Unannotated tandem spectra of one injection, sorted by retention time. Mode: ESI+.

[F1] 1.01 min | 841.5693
115.0768,10%  117.0908,27%  157.1012,10%  173.1152,15%  175.1332,19%  219.1575,15%
313.1973,10%  402.2635,12%  482.3245,11%  491.3219,13%  504.3318,10%  505.3319,18%
511.3281,11%  533.3488,11%  549.3583,11%  563.3781,16%  568.3685,13%  587.3754,12%
607.4000,23%  608.4021,12%  621.4172,18%  665.4404,20%  679.4566,15%  709.4717,12%
723.4878,16%  737.5074,15%  795.5478,11%  805.0386,10%  825.5552,12%  836.0480,11%
836.3132,10%  837.5714,11%  838.8367,14%  839.5795,23%  839.8342,20%  841.5732,100%

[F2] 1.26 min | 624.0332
168.0001,2%  182.9709,3%  206.9703,3%  245.9373,2%  246.0386,2%  269.9312,4%
270.0048,2%  274.9331,2%  289.9449,4%  290.9305,3%  292.9225,2%  329.9547,4%
331.9538,5%  333.9505,2%  349.9606,2%  351.9574,5%  352.9391,2%  353.9551,3%
354.9445,3%  371.9682,3%  373.9675,2%  391.9742,2%  393.9666,5%  395.9742,2%
413.9774,3%  415.9745,4%  433.9726,2%  455.9858,5%  457.9826,2%  475.9910,5%
477.9893,10%  540.0059,13%  541.0036,4%  558.0160,6%  622.0286,100%  624.0302,5%

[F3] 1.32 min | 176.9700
97.9942,11%  101.0022,21%  107.0000,36%  108.9960,10%  116.0050,100%  117.0027,5%
125.0102,23%  137.0005,10%  137.9967,6%  146.0074,33%  147.0052,11%  148.0015,11%

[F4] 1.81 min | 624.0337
229.9198,1%  265.9431,1%  269.9342,2%  287.9433,4%  290.9225,2%  291.9306,2%
309.9507,2%  311.9431,3%  329.9554,4%  331.9527,5%  333.9398,2%  351.9536,2%
352.9389,2%  353.9539,1%  371.9668,3%  393.9695,9%  395.9613,2%  413.9758,5%
414.9796,2%  415.9761,4%  455.9893,4%  475.9958,6%  477.9839,9%  540.0092,13%
541.0113,3%  558.0195,4%  559.0306,2%  622.0300,100%  624.0311,5%

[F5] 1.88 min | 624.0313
99.9968,3%  125.9904,4%  168.0018,4%  186.9627,3%  227.9214,2%  247.9345,2%
267.9382,2%  270.0040,3%  271.9346,2%  274.9334,3%  283.9105,2%  289.9415,3%
291.9430,2%  309.9603,3%  311.9518,2%  331.9516,5%  332.9330,2%  334.9362,2%
334.9689,3%  351.9608,5%  352.9387,2%  353.9510,3%  371.9651,2%  393.9653,5%
395.9675,2%  396.9503,2%  413.9770,7%  415.9698,5%  455.9862,5%  456.9944,2%
475.9914,8%  477.9915,4%  540.0088,14%  558.0230,5%  622.0280,100%  624.0303,3%

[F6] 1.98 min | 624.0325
123.9920,2%  185.9769,2%  245.9325,3%  267.9348,2%  289.9450,2%  290.9201,3%
292.9249,2%  309.9489,2%  311.3267,2%  329.9656,2%  331.9532,4%  332.9368,2%
333.9453,3%  351.9589,2%  353.9519,3%  371.9597,4%  373.9670,2%  391.9726,2%
393.9730,4%  395.9720,2%  411.9732,1%  413.9733,6%  415.9745,2%  455.9903,7%
457.9805,2%  475.9925,3%  477.9905,8%  520.0062,2%  540.0028,14%  541.0039,2%
558.0143,5%  622.0294,100%  622.1221,2%  624.0320,4%

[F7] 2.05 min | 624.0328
125.9898,4%  208.9661,3%  212.9137,3%  245.9321,2%  254.9273,2%  269.9359,4%
287.9503,2%  289.9399,4%  292.9202,3%  329.9523,3%  331.9527,2%  332.9385,3%
333.9533,5%  336.9409,2%  351.9612,5%  352.9406,4%  371.9721,2%  373.9573,3%
393.9722,5%  394.9708,4%  395.9749,3%  413.9712,6%  415.9713,5%  455.9890,8%
457.9877,5%  475.9928,5%  477.9882,6%  494.0011,2%  540.0045,11%  541.0099,2%
558.0170,5%  622.0297,100%  624.0272,4%

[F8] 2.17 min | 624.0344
125.9922,3%  204.9746,2%  245.9400,2%  247.9281,2%  269.9388,4%  289.9454,4%
290.0000,3%  290.9253,2%  291.9413,2%  292.9276,3%  331.9537,5%  349.9661,3%
351.9626,2%  353.9608,3%  354.9542,3%  365.9782,2%  371.9744,2%  373.9667,2%
393.9730,5%  395.9656,2%  411.9814,2%  413.9755,2%  415.9775,4%  416.9806,3%
455.9834,5%  457.9775,3%  475.9927,8%  477.9920,7%  540.0038,14%  541.0139,4%
558.0171,6%  622.0294,100%  624.0335,5%

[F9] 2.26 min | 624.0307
186.9626,2%  204.9747,2%  245.9360,2%  248.9872,3%  269.9304,3%  274.9348,3%
289.9420,4%  309.9523,2%  329.9614,2%  331.9529,4%  349.9846,2%  351.9621,4%
353.9551,4%  371.9657,3%  373.9590,2%  393.9709,3%  395.9582,2%  411.9715,2%
413.9718,5%  415.9795,2%  455.9908,4%  457.9840,3%  475.9923,4%  476.0613,1%
477.9882,7%  540.0027,12%  541.0010,2%  558.0184,4%  622.0279,100%  624.0336,7%

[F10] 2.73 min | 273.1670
107.0893,5%  109.0655,5%  161.0952,7%  165.0858,6%  179.1061,6%  197.1187,15%
271.1104,5%  271.1509,18%  273.1671,100%

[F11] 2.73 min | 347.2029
151.0792,6%  185.1143,100%  186.1171,13%  296.0724,7%  327.2384,4%  347.2031,50%

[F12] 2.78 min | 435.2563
175.0687,6%  185.1126,10%  186.1153,10%  272.1477,10%  417.2390,6%  433.2425,8%
433.2896,9%  435.2569,100%

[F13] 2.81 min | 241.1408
105.0707,63%  106.0720,8%  122.0946,32%  123.0985,6%  164.1062,76%  165.1110,6%
169.0756,5%  171.0698,4%  181.1202,7%  199.0935,7%  241.1404,100%

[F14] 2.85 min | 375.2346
137.0599,8%  203.0715,6%  209.1158,4%  229.0732,4%  297.0927,5%  373.1509,4%
373.1904,6%  373.2206,13%  375.2343,100%

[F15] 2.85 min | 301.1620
135.0853,10%  207.0816,6%  254.0918,6%  265.1441,7%  267.1635,8%  285.1144,10%
299.1438,27%  301.1607,100%

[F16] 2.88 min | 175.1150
106.0628,6%  117.0420,5%  123.1146,7%  125.1275,5%  131.0620,7%  133.0759,28%
173.0393,8%  173.0989,8%  175.1146,100%

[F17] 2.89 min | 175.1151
105.0758,5%  110.1035,11%  125.1301,6%  133.0734,19%  136.9574,5%  146.0072,5%
175.1144,100%

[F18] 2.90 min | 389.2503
137.0595,3%  149.0229,7%  217.0631,2%  218.0264,5%  309.0921,2%  359.2059,2%
387.1903,4%  389.2503,100%

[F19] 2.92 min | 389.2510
121.0640,6%  137.0575,11%  137.0911,5%  143.0841,4%  149.0231,14%  154.0779,4%
167.0305,5%  175.0727,4%  219.0729,4%  233.0792,9%  311.1267,4%  329.1351,5%
355.1405,4%  357.1306,9%  387.1740,4%  387.2334,7%  389.2502,100%

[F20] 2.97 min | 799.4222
190.0591,23%  191.0636,5%  207.0594,3%  219.0630,2%  235.1306,23%  236.0473,3%
236.1348,6%  237.0543,6%  245.0782,3%  273.1083,5%  343.1387,3%  387.1743,4%
397.2159,3%  401.1390,12%  401.1940,15%  402.1454,3%  402.1978,6%  403.1611,6%
403.2091,100%  403.2654,4%  404.2121,19%  405.1461,3%  405.2074,6%  406.1981,3%
407.2103,3%  417.1930,5%  419.2041,81%  420.2074,19%  421.2084,8%

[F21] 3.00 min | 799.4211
169.0815,2%  190.0595,24%  191.0640,7%  205.1228,2%  219.0611,3%  235.1301,29%
236.1331,5%  237.1325,2%  245.0783,6%  259.0930,2%  273.1080,2%  339.1248,3%
371.1827,2%  381.2149,2%  387.1776,4%  397.2182,4%  398.2275,2%  399.2285,2%
400.2403,2%  401.1457,3%  401.1929,100%  402.1969,27%  403.1651,2%  403.2076,42%
404.2100,9%  405.2035,2%  406.2279,2%  407.1641,2%  407.1996,2%  417.1870,2%
418.2045,2%  419.2036,100%  420.2052,24%  421.2091,5%  422.2135,2%  488.2981,2%

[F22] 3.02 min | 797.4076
168.0788,4%  190.0609,11%  191.0604,1%  208.0704,1%  223.0966,3%  235.1309,13%
236.1343,2%  245.0792,4%  246.0834,1%  263.0871,1%  273.1103,4%  278.2153,1%
330.1757,1%  347.1816,1%  348.1812,1%  379.2108,4%  380.2141,2%  387.1759,4%
397.2214,9%  398.2241,1%  401.1935,100%  402.1974,24%  403.1458,1%  403.2068,15%
404.2118,2%  405.1873,1%  412.2861,1%  417.1869,2%  418.1900,1%  419.2045,69%
420.2069,19%  420.2613,2%  421.2129,4%  466.3069,2%  488.2988,1%  489.3000,1%

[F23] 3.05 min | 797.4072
190.0594,23%  191.0606,7%  235.1274,18%  251.1379,5%  385.1858,4%  387.1764,5%
398.2050,6%  399.1738,8%  401.1931,72%  402.1961,28%  403.2088,22%  404.2069,11%
405.2202,5%  412.2823,5%  417.1869,6%  419.2042,100%  420.2061,12%  466.3214,8%
467.3155,9%  488.2916,16%  489.3002,5%  510.2875,6%

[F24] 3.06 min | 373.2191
109.0996,2%  129.0740,1%  137.0599,3%  151.0782,2%  168.0811,2%  185.1183,2%
189.1291,2%  201.1296,3%  204.1076,2%  221.1148,2%  241.1247,2%  307.1701,1%
313.1992,2%  355.2049,1%  371.1541,2%  371.2039,13%  373.2196,100%

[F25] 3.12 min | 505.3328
285.1158,6%  503.2118,9%  503.2893,7%  505.3314,100%

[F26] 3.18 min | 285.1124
93.0704,7%  109.0655,4%  121.0665,14%  122.0677,6%  137.0592,25%  143.0834,6%
147.0385,6%  147.1142,4%  149.0598,100%  150.0672,5%  179.0928,6%  183.0818,5%
197.0760,5%  209.1004,5%  241.1154,5%  283.1425,6%  285.1146,42%

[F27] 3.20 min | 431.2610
145.1013,2%  209.1209,3%  271.1550,3%  313.1928,3%  371.2355,3%  429.1947,2%
429.2438,15%  431.2616,100%

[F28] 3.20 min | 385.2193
133.0977,3%  147.0794,5%  167.0807,3%  168.0907,3%  211.1048,3%  293.1441,3%
293.2132,4%  313.1974,6%  385.2196,100%

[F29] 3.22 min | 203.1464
105.0353,6%  151.1464,8%  201.1286,11%  203.1459,100%

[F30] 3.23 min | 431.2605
249.1210,8%  319.1487,7%  371.2353,7%  373.2038,6%  429.1891,10%  429.2453,15%
431.2599,100%

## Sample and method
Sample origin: Cyanobacteria
MS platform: maXis
Project: Cyanobacteria Plate 32 33 34
MassIVE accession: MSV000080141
